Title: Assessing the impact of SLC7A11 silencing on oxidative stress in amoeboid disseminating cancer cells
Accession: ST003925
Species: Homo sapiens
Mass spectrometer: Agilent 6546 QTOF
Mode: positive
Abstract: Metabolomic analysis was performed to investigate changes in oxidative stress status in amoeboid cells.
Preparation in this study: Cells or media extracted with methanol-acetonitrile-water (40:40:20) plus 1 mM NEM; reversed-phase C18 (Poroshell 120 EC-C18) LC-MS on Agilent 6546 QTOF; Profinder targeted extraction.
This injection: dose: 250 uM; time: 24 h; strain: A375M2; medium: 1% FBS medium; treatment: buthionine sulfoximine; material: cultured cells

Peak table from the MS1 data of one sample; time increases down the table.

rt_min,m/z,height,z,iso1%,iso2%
6.95,396.885,6.9e3,-,-,-
6.95,341.109,6.0e3,-,-,-
6.97,185.100,1.9e4,-,-,-
7.00,169.097,1.2e4,-,-,-
7.00,363.092,1.1e4,1,11,-
7.00,304.886,7.8e3,-,-,-
7.00,160.180,6.0e3,-,-,-
7.03,406.944,1.0e4,-,-,-
7.03,215.015,9.3e3,-,-,-
7.03,394.851,7.1e3,-,-,-
7.07,206.929,5.4e3,-,-,-
7.08,246.934,2.8e4,1,6,-
7.08,626.771,6.4e3,-,-,-
7.08,959.962,5.6e3,-,-,-
7.10,198.962,5.8e3,-,-,-
7.12,298.869,1.2e4,-,-,-
7.12,372.870,1.1e4,-,-,-
7.13,264.898,5.9e3,-,-,-
7.13,100.963,5.4e3,-,-,-
7.13,236.909,5.3e3,-,-,-
7.15,158.968,8.5e3,-,-,-
7.17,126.936,1.1e4,-,-,-
7.20,127.072,7.2e3,-,-,-
7.20,654.769,5.4e3,-,-,-
7.25,228.923,7.0e3,-,-,-
7.27,529.983,8.7e3,-,-,-
7.27,551.964,6.0e3,-,-,-
7.28,545.948,1.6e4,-,-,-
7.28,110.008,1.0e4,-,-,-
7.28,396.886,8.1e3,-,-,-
7.28,632.787,7.6e3,-,-,-
7.28,216.897,5.8e3,-,-,-
7.28,743.892,5.5e3,-,-,-
7.30,508.001,1.6e4,1,23,-
7.30,567.930,1.1e4,1,14,-
7.30,721.911,6.9e3,-,-,-
7.33,535.985,1.4e4,-,-,-
7.33,212.054,1.2e4,-,-,-
7.33,686.095,8.3e3,-,-,-
7.33,360.023,7.8e3,-,-,-
7.33,271.125,5.7e3,-,-,-
7.33,395.991,5.5e3,-,-,-
7.33,112.050,5.3e3,-,-,-
7.35,268.103,3.1e4,-,-,-
7.35,107.049,2.9e4,-,-,-
7.35,353.217,2.9e4,-,-,-
7.35,105.044,2.8e4,-,-,-
7.35,214.154,2.7e4,1,10,-
7.35,103.054,2.4e4,-,-,-
7.35,112.112,2.3e4,-,-,-
7.35,241.117,2.3e4,-,-,-
7.35,215.102,2.2e4,-,-,-
7.35,137.059,2.1e4,-,-,-
7.35,250.093,2.1e4,-,-,-
7.35,118.065,2.0e4,-,-,-
7.35,233.112,2.0e4,-,-,-
7.35,134.099,2.0e4,-,-,-
7.35,124.075,1.9e4,-,-,-
7.35,298.096,1.9e4,-,-,-
7.35,213.086,1.9e4,-,-,-
7.35,327.079,1.8e4,-,-,-
7.35,259.074,1.8e4,-,-,-
7.35,134.026,1.7e4,-,-,-
7.35,157.097,1.7e4,-,-,-
7.35,213.069,1.7e4,-,-,-
7.35,370.103,1.7e4,-,-,-
7.35,167.081,1.6e4,-,-,-
7.35,173.092,1.6e4,-,-,-
7.35,155.117,1.5e4,-,-,-
7.35,199.071,1.4e4,-,-,-
7.35,304.065,1.4e4,-,-,-
7.35,245.092,1.4e4,-,-,-
7.35,266.185,1.3e4,-,-,-
7.35,237.133,1.3e4,-,-,-
7.35,116.088,1.3e4,-,-,-
7.35,115.123,1.3e4,-,-,-
7.35,343.233,1.3e4,-,-,-
7.35,313.149,1.3e4,-,-,-
7.35,428.285,1.2e4,-,-,-
7.35,127.086,1.1e4,-,-,-
7.35,194.044,1.1e4,-,-,-
7.35,100.039,1.1e4,-,-,-
7.35,105.036,1.1e4,-,-,-
7.35,428.035,1.1e4,-,-,-
7.35,171.149,1.0e4,-,-,-
7.35,258.060,1.0e4,-,-,-
7.35,311.243,9.4e3,-,-,-
7.35,200.138,9.3e3,-,-,-
7.35,117.057,9.0e3,-,-,-
7.35,323.243,8.8e3,-,-,-
7.35,542.066,8.7e3,-,-,-
7.35,114.054,8.5e3,-,-,-
7.35,152.056,8.4e3,-,-,-
7.35,158.154,8.3e3,-,-,-
7.35,116.070,8.1e3,-,-,-
7.35,305.096,7.7e3,-,-,-
7.35,629.281,7.6e3,-,-,-
7.35,236.132,7.4e3,-,-,-
7.35,355.232,7.4e3,-,-,-
7.35,108.080,7.3e3,-,-,-
7.35,203.102,6.4e3,-,-,-
7.35,198.087,6.1e3,-,-,-
7.35,258.144,5.9e3,-,-,-
7.35,461.187,5.8e3,-,-,-
7.35,115.086,5.8e3,-,-,-
7.35,338.145,5.7e3,-,-,-
7.35,424.101,5.6e3,-,-,-
7.35,201.122,5.5e3,-,-,-
7.35,141.138,5.2e3,-,-,-
7.37,156.075,3.4e4,-,-,-
7.37,254.112,2.9e4,-,-,-
7.37,183.112,2.8e4,-,-,-
7.37,210.104,2.3e4,-,-,-
7.37,162.066,1.8e4,-,-,-
7.37,615.172,1.7e4,-,-,-
7.37,631.138,1.2e4,-,-,-
7.37,139.086,1.2e4,-,-,-
7.37,146.044,9.3e3,-,-,-
7.37,153.065,8.4e3,-,-,-
7.37,113.023,7.8e3,-,-,-
7.37,229.154,7.4e3,-,-,-
7.37,494.296,6.9e3,-,-,-
7.37,807.101,5.9e3,-,-,-
7.37,164.081,5.8e3,-,-,-
7.37,609.322,5.1e3,-,-,-
7.38,241.154,3.2e4,1,16,-
7.38,182.044,2.4e4,-,-,-
7.38,757.149,2.1e4,1,31,-
7.38,852.301,1.4e4,-,-,-
7.38,129.138,1.4e4,-,-,-
7.38,136.039,1.3e4,-,-,-
7.38,108.044,9.5e3,-,-,-
7.38,543.239,9.2e3,-,-,-
7.38,470.069,8.7e3,-,-,-
7.38,112.039,8.5e3,-,-,-
7.38,101.070,7.0e3,-,-,-
7.38,637.155,5.2e3,-,-,-
7.38,266.080,5.1e3,-,-,-
7.40,303.105,3.2e4,1,13,-
7.40,277.079,2.4e4,1,25,-
7.40,313.223,2.2e4,-,-,-
7.40,285.105,2.0e4,-,-,-
7.40,587.202,1.6e4,-,-,-
7.40,371.227,1.4e4,1,22,-
7.40,492.048,1.3e4,-,-,-
7.40,470.056,1.2e4,-,-,-
7.40,472.046,1.1e4,-,-,-
7.40,428.096,1.0e4,-,-,-
7.40,485.342,9.9e3,-,-,-
7.40,779.126,9.6e3,-,-,-
7.40,249.054,9.5e3,-,-,-
7.40,763.163,8.2e3,-,-,-
7.40,250.102,7.5e3,-,-,-
7.40,668.012,6.8e3,-,-,-
7.40,441.165,6.8e3,-,-,-
7.40,263.122,6.7e3,-,-,-
7.40,154.050,5.3e3,-,-,-
7.40,152.032,5.0e3,-,-,-
7.42,310.077,2.3e4,-,-,-
7.42,508.013,1.8e4,-,-,-
7.42,276.094,1.7e4,-,-,-
7.42,175.107,1.6e4,-,-,-
7.42,323.131,1.5e4,-,-,-
7.42,661.996,1.4e4,-,-,-
7.42,110.975,1.1e4,-,-,-
7.42,244.128,1.1e4,-,-,-
7.42,156.980,1.0e4,-,-,-
7.42,453.281,9.4e3,-,-,-
7.42,683.976,8.6e3,-,-,-
7.42,284.122,8.5e3,-,-,-
7.42,523.982,6.9e3,-,-,-
7.42,237.084,6.8e3,-,-,-
7.42,238.117,6.5e3,-,-,-
7.42,301.149,6.4e3,-,-,-
7.42,287.123,5.9e3,-,-,-
7.42,514.034,5.8e3,-,-,-
7.42,214.071,5.6e3,-,-,-
7.42,514.025,5.2e3,-,-,-
7.43,355.143,2.8e4,1,17,-
7.43,332.944,1.4e4,-,-,-
7.43,354.924,5.4e3,-,-,-
7.45,193.096,3.0e4,-,-,-
7.45,311.152,1.0e4,-,-,-
7.45,190.106,7.9e3,-,-,-
7.45,156.084,6.3e3,-,-,-
7.45,377.124,5.6e3,-,-,-
7.47,249.134,2.2e4,-,-,-
7.47,280.091,2.0e4,-,-,-
7.47,258.108,1.9e4,-,-,-
7.47,257.056,1.8e4,-,-,-
7.47,264.898,5.2e3,-,-,-
7.48,154.083,2.8e4,-,-,-
7.48,367.993,2.6e4,1,13,-
7.48,176.065,2.3e4,-,-,-
7.48,242.916,2.1e4,-,-,-
7.48,434.844,1.5e4,-,-,-
7.48,330.034,1.4e4,-,-,-
7.48,499.086,1.3e4,-,-,-
7.48,440.861,9.9e3,-,-,-
7.48,477.106,9.6e3,-,-,-
